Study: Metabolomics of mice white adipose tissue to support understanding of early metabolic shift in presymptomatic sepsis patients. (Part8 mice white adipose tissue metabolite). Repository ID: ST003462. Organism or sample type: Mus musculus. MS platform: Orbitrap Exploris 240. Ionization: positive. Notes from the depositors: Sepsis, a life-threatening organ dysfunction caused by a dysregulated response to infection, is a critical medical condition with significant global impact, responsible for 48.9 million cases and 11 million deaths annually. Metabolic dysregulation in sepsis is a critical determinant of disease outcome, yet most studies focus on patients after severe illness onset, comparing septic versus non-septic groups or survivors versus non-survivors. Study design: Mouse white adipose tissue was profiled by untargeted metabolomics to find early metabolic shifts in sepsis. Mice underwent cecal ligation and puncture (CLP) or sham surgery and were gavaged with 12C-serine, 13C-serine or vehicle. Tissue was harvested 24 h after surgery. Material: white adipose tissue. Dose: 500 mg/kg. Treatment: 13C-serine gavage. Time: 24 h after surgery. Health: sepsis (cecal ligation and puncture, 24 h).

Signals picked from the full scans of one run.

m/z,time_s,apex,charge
521.327,524,7.7e4,-
288.253,524,2.5e5,-
186.185,524,2.3e5,-
548.504,524,9.8e4,-
520.333,524,7.8e4,-
239.200,525,1.0e5,-
119.086,525,8.8e4,-
297.204,526,5.5e5,-
212.201,526,4.8e5,-
219.174,526,4.3e5,-
98.984,526,3.5e5,-
163.075,526,3.0e5,-
211.109,526,2.9e5,-
279.204,526,2.9e5,-
332.292,526,1.8e5,-
193.122,526,1.8e5,-
660.309,527,3.3e5,-
177.127,527,2.9e5,-
311.314,527,1.7e5,-
175.112,527,1.5e5,-
878.547,528,5.1e5,-
603.213,528,2.1e5,-
535.226,528,1.9e5,-
824.626,528,7.4e5,-
613.169,528,6.4e5,1
843.768,528,6.3e5,-
107.588,528,5.8e5,-
457.357,528,5.6e5,-
394.303,528,5.4e5,-
646.437,528,5.4e5,2
503.289,528,5.3e5,-
427.327,528,5.1e5,-
431.319,528,4.8e5,-
341.277,528,4.7e5,-
839.640,528,4.3e5,-
901.533,528,3.6e5,-
210.668,528,3.2e5,-
426.322,528,3.1e5,-
509.389,528,2.5e5,-
125.096,528,2.5e5,-
498.258,528,2.3e5,-
213.149,529,8.9e5,-
868.655,529,7.6e5,1
412.336,529,7.5e5,-
316.321,529,6.6e5,-
657.427,529,6.3e5,2
474.353,529,5.7e5,-
581.232,529,5.6e5,-
513.245,529,5.5e5,-
846.611,529,5.0e5,-
673.396,529,4.3e5,-
499.265,529,4.1e5,-
497.272,529,3.9e5,-
91.961,529,3.6e5,-
786.601,529,2.5e5,-
123.092,529,2.0e5,-
476.307,529,1.8e5,-
128.107,529,1.5e5,-
267.172,530,7.0e5,-
452.279,530,4.0e5,-
366.285,530,8.3e5,-
349.259,531,6.3e5,-
387.214,531,4.7e5,-
239.070,531,2.7e5,-
87.077,531,1.8e5,-
200.128,531,1.2e5,-
548.452,531,1.2e5,-
231.232,531,1.2e5,-
134.959,531,8.6e4,-
144.065,531,8.4e4,-
248.258,532,5.4e5,-
380.301,532,3.3e5,-
310.201,532,2.9e5,-
344.186,532,2.3e5,-
351.099,532,2.1e5,-
328.215,532,1.9e5,-
225.148,532,8.1e4,-
265.216,532,5.0e5,-
553.407,532,1.8e5,-
681.996,532,1.3e5,-
256.300,532,9.3e4,-
269.248,533,5.6e5,-
195.102,533,4.7e5,-
223.097,533,3.9e5,-
177.091,533,2.0e5,-
246.862,533,7.3e4,-
309.119,534,2.7e5,-
445.277,534,1.9e5,-
251.128,535,2.8e5,-
332.292,535,2.7e5,-
374.326,535,1.9e5,-
407.183,535,1.5e5,-
153.091,535,1.1e5,-
249.206,535,8.0e4,-
89.071,535,7.4e4,-
383.204,536,8.2e5,1
129.055,536,6.3e5,-
203.128,536,4.9e5,-
281.173,536,3.7e5,-
381.298,536,3.1e5,-
